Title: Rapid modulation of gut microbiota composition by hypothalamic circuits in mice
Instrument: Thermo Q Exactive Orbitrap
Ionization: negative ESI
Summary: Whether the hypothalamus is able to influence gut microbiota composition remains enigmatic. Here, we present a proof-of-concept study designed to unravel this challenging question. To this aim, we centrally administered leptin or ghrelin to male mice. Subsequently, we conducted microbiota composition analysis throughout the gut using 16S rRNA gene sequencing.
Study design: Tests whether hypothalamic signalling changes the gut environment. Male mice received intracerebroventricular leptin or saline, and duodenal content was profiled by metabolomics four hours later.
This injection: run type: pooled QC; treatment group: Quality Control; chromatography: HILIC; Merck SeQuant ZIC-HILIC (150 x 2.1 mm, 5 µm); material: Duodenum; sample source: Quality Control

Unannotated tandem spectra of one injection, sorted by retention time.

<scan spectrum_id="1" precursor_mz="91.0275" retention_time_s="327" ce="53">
<mass>83.6912 68.5794 88.0829 69.9715</mass>
<intensity>999 997 981 815</intensity>
</scan>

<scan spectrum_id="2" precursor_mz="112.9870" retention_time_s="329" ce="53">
<mass>68.9958 112.9871 91.9903</mass>
<intensity>999 42 37</intensity>
</scan>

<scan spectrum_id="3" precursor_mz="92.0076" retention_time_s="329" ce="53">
<mass>68.5047</mass>
<intensity>999</intensity>
</scan>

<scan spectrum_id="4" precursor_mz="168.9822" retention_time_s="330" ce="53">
<mass>96.9612 115.3897 60.0851 95.4648 106.4578 88.7343 51.3608 50.7337</mass>
<intensity>999 379 314 313 313 304 269 245</intensity>
</scan>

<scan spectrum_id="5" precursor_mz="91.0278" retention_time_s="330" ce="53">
<mass>64.0938 68.3663 70.8350 70.4016 59.9296 60.5916</mass>
<intensity>999 725 709 705 698 653</intensity>
</scan>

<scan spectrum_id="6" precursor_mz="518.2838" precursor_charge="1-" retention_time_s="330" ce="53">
<mass>518.2862 91.9897 81.9538 91.9952 79.9580 444.8292 198.1133 404.4695 329.9146 194.8534 262.0451 91.9737 282.8304 338.0383</mass>
<intensity>999 524 507 216 213 150 146 142 141 137 135 132 129 125</intensity>
</scan>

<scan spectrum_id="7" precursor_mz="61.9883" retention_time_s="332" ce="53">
<mass>61.9884</mass>
<intensity>999</intensity>
</scan>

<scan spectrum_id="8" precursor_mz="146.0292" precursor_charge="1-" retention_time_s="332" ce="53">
<mass>135.8008 59.0972 79.1344 139.3907 74.0802 71.7037 56.1470</mass>
<intensity>999 980 943 922 861 809 716</intensity>
</scan>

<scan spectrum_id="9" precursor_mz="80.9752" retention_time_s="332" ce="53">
<mass>77.1513 66.0545 53.6922 78.7609 66.3930</mass>
<intensity>999 876 874 865 802</intensity>
</scan>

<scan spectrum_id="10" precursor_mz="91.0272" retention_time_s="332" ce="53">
<mass>60.4279 59.1497 51.6869</mass>
<intensity>999 988 973</intensity>
</scan>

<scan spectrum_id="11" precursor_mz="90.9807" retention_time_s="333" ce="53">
<mass>75.7442 79.7066 57.2631 56.9360 86.6753 87.9043 62.3185 59.4862</mass>
<intensity>999 875 830 805 791 762 708 685</intensity>
</scan>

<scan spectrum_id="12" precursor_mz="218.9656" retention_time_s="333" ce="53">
<mass>100.2688 176.1954 99.6031 99.1371 67.8589 73.9310 85.3685 55.1845</mass>
<intensity>999 995 933 932 874 871 864 779</intensity>
</scan>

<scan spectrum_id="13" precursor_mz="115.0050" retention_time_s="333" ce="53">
<mass>91.9897 106.7930 61.8400</mass>
<intensity>999 497 475</intensity>
</scan>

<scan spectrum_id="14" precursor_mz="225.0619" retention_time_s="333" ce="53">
<mass>91.9918 192.9338 117.9142 81.0731</mass>
<intensity>999 587 501 466</intensity>
</scan>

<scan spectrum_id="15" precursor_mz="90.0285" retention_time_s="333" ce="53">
<mass>90.0284 64.6273 77.6937 60.9139 50.5458 66.6085 61.5508</mass>
<intensity>999 670 669 628 605 599 572</intensity>
</scan>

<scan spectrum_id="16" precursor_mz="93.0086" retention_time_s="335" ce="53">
<mass>65.0145 93.0100 73.2628 55.7905 73.8820</mass>
<intensity>999 496 424 401 380</intensity>
</scan>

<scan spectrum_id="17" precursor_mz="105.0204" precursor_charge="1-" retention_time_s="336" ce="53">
<mass>105.0205 72.9933 91.9913 75.0090 51.0441</mass>
<intensity>999 341 251 203 166</intensity>
</scan>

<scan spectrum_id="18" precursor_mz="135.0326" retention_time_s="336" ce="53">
<mass>92.0262 135.0323 91.9901 65.0144 107.0123 50.9236</mass>
<intensity>999 638 256 225 219 191</intensity>
</scan>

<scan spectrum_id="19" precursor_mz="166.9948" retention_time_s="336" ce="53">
<mass>91.9932 68.9959 56.0871 86.9259 70.9154 51.0349</mass>
<intensity>999 629 255 234 230 227</intensity>
</scan>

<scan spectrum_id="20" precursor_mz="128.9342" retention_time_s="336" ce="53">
<mass>91.9923 84.9440 97.6803 63.2238 98.4560 52.1668 50.2332</mass>
<intensity>999 724 461 429 404 369 339</intensity>
</scan>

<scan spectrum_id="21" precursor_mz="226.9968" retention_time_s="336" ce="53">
<mass>91.9913 132.6826 181.4235 121.4750 110.7799 200.0631 102.4472 50.7786 73.1359 79.7408 51.9480</mass>
<intensity>999 565 520 512 502 470 466 431 421 409 395</intensity>
</scan>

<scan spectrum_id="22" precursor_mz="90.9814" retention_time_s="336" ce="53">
<mass>62.0442 81.9810 58.9848 86.0334 68.0165 58.9276 59.8959 80.0050 55.0738 77.0765 51.9828 52.0096</mass>
<intensity>999 927 905 879 874 865 832 831 810 806 758 757</intensity>
</scan>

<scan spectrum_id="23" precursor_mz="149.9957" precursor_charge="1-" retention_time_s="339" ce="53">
<mass>149.9960 120.1388 109.3854 75.4921 72.5577 100.1533 114.9866 58.1144 88.3368</mass>
<intensity>999 360 351 344 344 335 330 308 295</intensity>
</scan>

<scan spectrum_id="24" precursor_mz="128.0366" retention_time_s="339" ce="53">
<mass>128.0365 91.9907 63.9877 61.0080</mass>
<intensity>999 646 142 118</intensity>
</scan>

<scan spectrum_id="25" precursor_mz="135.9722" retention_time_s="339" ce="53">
<mass>135.9721 102.2870 59.4392 57.4095 50.6567</mass>
<intensity>999 400 369 322 301</intensity>
</scan>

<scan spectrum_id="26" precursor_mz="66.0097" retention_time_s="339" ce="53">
<mass>66.0098 51.6609 55.8856 50.3287</mass>
<intensity>999 26 26 25</intensity>
</scan>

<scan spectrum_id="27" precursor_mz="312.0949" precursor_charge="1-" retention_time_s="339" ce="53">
<mass>93.8990 126.0897 68.0908 66.9240 66.9498</mass>
<intensity>999 982 883 840 780</intensity>
</scan>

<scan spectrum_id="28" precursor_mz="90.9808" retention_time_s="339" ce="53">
<mass>68.2421 71.8338 80.2689 61.9228 51.0052 67.6928 58.2762 51.8820</mass>
<intensity>999 954 916 895 858 850 815 745</intensity>
</scan>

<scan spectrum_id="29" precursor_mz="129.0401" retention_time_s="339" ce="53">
<mass>84.9437 98.8753 91.0322 84.1100</mass>
<intensity>999 841 795 640</intensity>
</scan>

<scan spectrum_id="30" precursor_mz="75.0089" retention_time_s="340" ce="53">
<mass>75.0091 54.7859 55.7806 53.8530 52.4975</mass>
<intensity>999 817 721 635 629</intensity>
</scan>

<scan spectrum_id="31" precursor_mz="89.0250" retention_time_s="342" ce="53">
<mass>89.0252 71.0140</mass>
<intensity>999 46</intensity>
</scan>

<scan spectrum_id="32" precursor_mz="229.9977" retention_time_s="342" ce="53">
<mass>68.9958 69.9993 113.9907 91.9926 135.9735 134.1650 53.9791</mass>
<intensity>999 281 82 74 62 61 50</intensity>
</scan>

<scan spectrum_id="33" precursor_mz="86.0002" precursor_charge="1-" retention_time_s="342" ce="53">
<mass>86.0003 58.3699 57.9325 54.8692</mass>
<intensity>999 206 202 193</intensity>
</scan>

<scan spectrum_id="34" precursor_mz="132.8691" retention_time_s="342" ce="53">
<mass>68.9959 132.8692 91.9897 115.0055 71.0140 112.9878</mass>
<intensity>999 773 494 397 350 230</intensity>
</scan>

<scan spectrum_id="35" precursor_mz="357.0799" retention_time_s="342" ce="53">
<mass>80.9657 116.0274 145.8015 188.6142 80.7299 73.4550 86.2895 77.6690 61.7670 55.4702</mass>
<intensity>999 486 425 398 375 375 367 365 364 347</intensity>
</scan>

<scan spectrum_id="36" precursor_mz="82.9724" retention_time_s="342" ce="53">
<mass>58.3129 64.6488 59.6684</mass>
<intensity>999 980 748</intensity>
</scan>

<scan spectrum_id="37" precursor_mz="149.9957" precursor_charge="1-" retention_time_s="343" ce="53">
<mass>91.9903 127.1586 108.9514 65.0018 59.9779</mass>
<intensity>999 730 729 669 564</intensity>
</scan>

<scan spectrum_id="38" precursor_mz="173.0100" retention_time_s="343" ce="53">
<mass>118.0811 135.3295 71.6151 78.5749 77.2700 84.2067 51.7331 55.3446</mass>
<intensity>999 909 896 862 849 783 739 719</intensity>
</scan>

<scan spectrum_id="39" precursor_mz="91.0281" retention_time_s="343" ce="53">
<mass>54.0802 59.6059 61.9134 51.6861 57.6923 50.8239</mass>
<intensity>999 932 910 909 902 888</intensity>
</scan>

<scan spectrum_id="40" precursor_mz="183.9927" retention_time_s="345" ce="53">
<mass>68.9959 69.9993 113.9905 91.9891 127.8749 100.8665</mass>
<intensity>999 456 280 79 75 69</intensity>
</scan>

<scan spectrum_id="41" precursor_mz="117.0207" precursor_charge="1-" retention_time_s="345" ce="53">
<mass>73.0298 91.9896 117.0211 84.0478 109.9312 60.0778</mass>
<intensity>999 202 193 134 132 131</intensity>
</scan>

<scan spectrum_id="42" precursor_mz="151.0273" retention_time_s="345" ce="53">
<mass>85.3397 54.4283</mass>
<intensity>999 794</intensity>
</scan>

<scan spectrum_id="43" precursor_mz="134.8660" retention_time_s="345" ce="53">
<mass>92.0262 134.8672 65.0145 95.8736</mass>
<intensity>999 630 323 186</intensity>
</scan>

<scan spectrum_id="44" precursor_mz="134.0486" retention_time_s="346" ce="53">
<mass>134.0491 66.6275 99.6090 124.7926 79.8213</mass>
<intensity>999 679 600 581 578</intensity>
</scan>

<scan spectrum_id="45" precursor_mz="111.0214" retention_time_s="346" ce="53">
<mass>91.9916 100.0045 73.4312 88.5713 71.7073 62.5628 76.2523 55.2324 60.3596</mass>
<intensity>999 238 219 218 193 189 188 186 178</intensity>
</scan>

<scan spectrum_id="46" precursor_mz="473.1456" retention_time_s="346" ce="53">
<mass>473.1513 451.8305 181.2058 63.0158</mass>
<intensity>999 813 802 690</intensity>
</scan>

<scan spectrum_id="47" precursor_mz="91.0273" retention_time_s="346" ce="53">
<mass>75.7033</mass>
<intensity>999</intensity>
</scan>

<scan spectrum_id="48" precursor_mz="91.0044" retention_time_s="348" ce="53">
<mass>84.2059 54.0182</mass>
<intensity>999 965</intensity>
</scan>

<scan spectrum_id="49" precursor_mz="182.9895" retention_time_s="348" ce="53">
<mass>68.9959 112.9871</mass>
<intensity>999 239</intensity>
</scan>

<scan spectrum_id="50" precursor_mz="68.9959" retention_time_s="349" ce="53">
<mass>52.8777 66.7332 56.3486 60.3903</mass>
<intensity>999 917 886 861</intensity>
</scan>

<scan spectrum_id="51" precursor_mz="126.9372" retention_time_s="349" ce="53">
<mass>82.9468 83.8958 94.3548 69.5536 72.4503 53.5602 58.7501</mass>
<intensity>999 543 538 464 464 449 439</intensity>
</scan>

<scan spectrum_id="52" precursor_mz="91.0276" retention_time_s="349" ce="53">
<mass>79.9406 71.8913 55.2706</mass>
<intensity>999 876 844</intensity>
</scan>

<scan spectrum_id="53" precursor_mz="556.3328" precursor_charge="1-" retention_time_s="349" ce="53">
<mass>79.9576 556.3313 498.0042 97.8807 173.0021 97.8985</mass>
<intensity>999 611 246 230 202 200</intensity>
</scan>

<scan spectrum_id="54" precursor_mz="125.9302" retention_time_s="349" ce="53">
<mass>91.9893 91.9956 61.4560 66.7279 101.2262</mass>
<intensity>999 423 277 276 264</intensity>
</scan>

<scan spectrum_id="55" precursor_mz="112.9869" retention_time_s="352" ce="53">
<mass>68.9958 91.9909 112.9874</mass>
<intensity>999 56 31</intensity>
</scan>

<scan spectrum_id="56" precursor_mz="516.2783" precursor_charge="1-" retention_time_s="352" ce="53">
<mass>516.2856 81.9537 79.9578 82.9615 91.9937 80.9658 108.9780 80.9575 352.1167 61.9385</mass>
<intensity>999 609 551 81 74 67 46 43 30 22</intensity>
</scan>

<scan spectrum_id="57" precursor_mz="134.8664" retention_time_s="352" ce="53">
<mass>134.8669 92.0261 91.9901 65.0146</mass>
<intensity>999 541 472 293</intensity>
</scan>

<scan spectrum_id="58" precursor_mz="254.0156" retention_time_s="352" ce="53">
<mass>91.9925 61.9884 110.0347 83.9289</mass>
<intensity>999 665 255 187</intensity>
</scan>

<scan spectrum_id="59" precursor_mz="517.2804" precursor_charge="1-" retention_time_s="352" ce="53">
<mass>517.2858 81.9536 91.9930 91.9876 79.9578 81.9621 279.1317 61.0098</mass>
<intensity>999 653 490 269 254 170 169 148</intensity>
</scan>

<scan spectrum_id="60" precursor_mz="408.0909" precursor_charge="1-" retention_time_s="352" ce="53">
<mass>91.9893 353.2682 181.9862 189.8389</mass>
<intensity>999 352 310 296</intensity>
</scan>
